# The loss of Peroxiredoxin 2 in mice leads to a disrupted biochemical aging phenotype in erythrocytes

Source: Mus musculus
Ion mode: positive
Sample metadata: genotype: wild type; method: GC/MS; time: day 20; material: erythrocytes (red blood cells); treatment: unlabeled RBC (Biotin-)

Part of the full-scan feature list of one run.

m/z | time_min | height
206.7 | 7.47 | 1.4e5
209.1 | 7.47 | 8.0e4
66.0 | 7.47 | 8.2e4
74.1 | 7.49 | 7.0e4
241.3 | 7.50 | 9.8e4
148.9 | 7.50 | 7.8e4
281.3 | 7.51 | 8.0e4
191.1 | 7.52 | 8.7e4
148.2 | 7.53 | 1.3e5
66.0 | 7.53 | 7.1e4
207.8 | 7.53 | 8.3e4
209.1 | 7.53 | 8.1e4
281.4 | 7.54 | 6.5e4
206.3 | 7.55 | 6.7e4
59.2 | 7.56 | 6.2e4
69.1 | 7.57 | 1.0e5
146.7 | 7.59 | 1.7e5
96.0 | 7.60 | 7.9e4
206.7 | 7.62 | 1.8e5
86.1 | 7.62 | 8.6e4
207.9 | 7.65 | 8.5e4
58.2 | 7.65 | 8.1e4
191.1 | 7.66 | 1.1e5
208.2 | 7.66 | 1.3e5
188.2 | 7.67 | 1.0e5
70.1 | 7.67 | 9.6e4
74.1 | 7.67 | 9.1e4
149.2 | 7.67 | 7.4e4
145.7 | 7.67 | 6.1e4
72.2 | 7.67 | 1.5e5
192.1 | 7.68 | 7.8e4
163.0 | 7.69 | 2.1e5
76.1 | 7.69 | 8.9e4
68.6 | 7.71 | 7.1e4
117.1 | 7.71 | 6.2e4
146.5 | 7.71 | 1.4e5
191.1 | 7.73 | 6.9e4
213.3 | 7.74 | 6.3e4
58.1 | 7.75 | 1.1e5
124.2 | 7.75 | 7.4e4
95.9 | 7.76 | 7.1e4
193.2 | 7.76 | 6.4e4
327.0 | 7.76 | 9.3e4
206.4 | 7.80 | 7.7e4
66.0 | 7.80 | 6.3e4
151.1 | 7.82 | 1.6e5
104.1 | 7.83 | 2.0e5
79.0 | 7.83 | 1.2e5
146.1 | 7.83 | 9.4e4
206.3 | 7.83 | 9.2e4
116.2 | 7.83 | 7.4e4
264.8 | 7.83 | 7.1e4
117.0 | 7.83 | 6.7e4
118.2 | 7.83 | 6.2e4
105.1 | 7.83 | 2.7e5
65.1 | 7.83 | 2.6e5
78.1 | 7.83 | 2.4e5
72.1 | 7.83 | 2.0e5
283.1 | 7.83 | 1.9e5
55.2 | 7.83 | 1.6e5
119.1 | 7.83 | 1.5e5
89.2 | 7.83 | 1.5e5
189.3 | 7.83 | 1.4e5
103.2 | 7.83 | 1.3e5
51.1 | 7.83 | 1.2e5
69.1 | 7.83 | 1.1e5
56.1 | 7.83 | 9.8e4
267.1 | 7.83 | 9.4e4
76.1 | 7.83 | 9.4e4
117.2 | 7.83 | 9.2e4
70.1 | 7.83 | 8.4e4
115.1 | 7.83 | 8.1e4
308.3 | 7.83 | 8.0e4
134.1 | 7.83 | 7.7e4
369.1 | 7.83 | 7.1e4
355.4 | 7.83 | 6.3e4
285.1 | 7.84 | 2.4e5
265.1 | 7.84 | 1.5e5
221.1 | 7.84 | 1.1e5
209.1 | 7.84 | 9.4e4
106.2 | 7.84 | 8.8e4
71.3 | 7.84 | 7.6e4
193.1 | 7.84 | 6.7e4
248.9 | 7.84 | 6.5e4
168.2 | 7.84 | 1.2e5
205.9 | 7.86 | 7.2e4
170.1 | 7.86 | 1.4e5
96.2 | 7.87 | 7.7e4
221.2 | 7.88 | 7.2e4
233.1 | 7.88 | 2.7e5
148.1 | 7.88 | 2.0e5
189.2 | 7.88 | 1.8e5
245.2 | 7.88 | 1.3e5
149.1 | 7.88 | 8.5e4
145.9 | 7.88 | 7.2e4
265.2 | 7.88 | 6.6e4
117.0 | 7.88 | 6.2e4
133.1 | 7.89 | 1.5e5
191.2 | 7.89 | 1.4e5
146.2 | 7.89 | 1.2e5
281.3 | 7.89 | 1.1e5
190.2 | 7.89 | 8.7e4
55.1 | 7.89 | 7.4e4
66.2 | 7.89 | 7.1e4
233.4 | 7.89 | 1.1e5
59.2 | 7.89 | 7.6e4
206.2 | 7.93 | 7.7e4
66.1 | 7.93 | 6.3e4
120.1 | 7.94 | 6.1e4
149.2 | 7.96 | 6.1e4
72.5 | 7.97 | 1.7e5
96.1 | 7.98 | 6.6e4
206.2 | 8.00 | 7.8e4
69.1 | 8.02 | 8.9e4
193.1 | 8.03 | 6.2e4
209.0 | 8.04 | 7.7e4
193.0 | 8.08 | 1.3e5
72.0 | 8.08 | 1.2e5
208.7 | 8.08 | 6.6e4
298.2 | 8.08 | 6.4e4
180.1 | 8.08 | 2.0e5
193.4 | 8.08 | 1.7e5
133.1 | 8.08 | 1.1e5
179.2 | 8.08 | 9.6e4
71.4 | 8.08 | 9.1e4
103.0 | 8.08 | 8.8e4
124.0 | 8.08 | 8.5e4
104.1 | 8.08 | 8.5e4
131.0 | 8.08 | 8.0e4
91.0 | 8.08 | 7.4e4
70.1 | 8.08 | 6.2e4
63.2 | 8.08 | 6.2e4
194.1 | 8.08 | 2.6e5
208.1 | 8.08 | 1.7e5
59.1 | 8.08 | 1.0e5
58.2 | 8.08 | 9.1e4
149.1 | 8.08 | 8.9e4
96.0 | 8.08 | 6.9e4
145.5 | 8.08 | 6.9e4
178.2 | 8.08 | 6.2e4
131.3 | 8.08 | 6.1e4
76.1 | 8.09 | 7.1e4
281.2 | 8.10 | 1.2e5
209.2 | 8.12 | 6.4e4
131.2 | 8.12 | 1.0e5
206.2 | 8.12 | 8.6e4
132.2 | 8.12 | 7.3e4
189.2 | 8.12 | 7.2e4
221.2 | 8.12 | 7.1e4
188.2 | 8.13 | 2.6e5
148.2 | 8.13 | 2.0e5
117.0 | 8.13 | 1.9e5
133.1 | 8.13 | 1.9e5
219.1 | 8.13 | 1.5e5
149.2 | 8.13 | 1.4e5
130.1 | 8.13 | 1.4e5
99.4 | 8.13 | 1.4e5
217.1 | 8.13 | 1.3e5
216.2 | 8.13 | 1.2e5
59.1 | 8.13 | 1.2e5
128.0 | 8.13 | 8.0e4
69.1 | 8.13 | 8.1e4
115.1 | 8.13 | 7.0e4
175.9 | 8.13 | 7.1e4
76.1 | 8.13 | 6.8e4
154.9 | 8.15 | 2.6e5
66.0 | 8.15 | 8.3e4
281.0 | 8.15 | 8.0e4
154.1 | 8.15 | 7.5e4
129.0 | 8.15 | 7.3e4
58.1 | 8.15 | 1.1e5
55.1 | 8.15 | 9.4e4
153.4 | 8.15 | 9.2e4
71.1 | 8.15 | 8.2e4
70.0 | 8.15 | 8.0e4
228.1 | 8.15 | 7.2e4
214.2 | 8.15 | 6.5e4
112.0 | 8.15 | 6.4e4
281.2 | 8.16 | 8.3e4
146.4 | 8.16 | 1.9e5
140.1 | 8.17 | 9.0e4
191.1 | 8.18 | 7.1e4
314.2 | 8.23 | 1.5e5
171.2 | 8.23 | 8.2e4
209.2 | 8.23 | 7.7e4
75.2 | 8.24 | 1.0e5
74.4 | 8.25 | 6.2e4
148.1 | 8.28 | 1.1e5
209.1 | 8.28 | 8.6e4
96.1 | 8.29 | 8.0e4
221.2 | 8.30 | 1.3e5
220.9 | 8.30 | 6.9e4
263.2 | 8.30 | 1.3e5
263.4 | 8.30 | 1.1e5
133.0 | 8.32 | 6.2e4
280.9 | 8.32 | 7.5e4
149.2 | 8.37 | 8.4e4
191.1 | 8.38 | 7.5e4
146.3 | 8.39 | 1.0e5
329.3 | 8.39 | 8.3e4
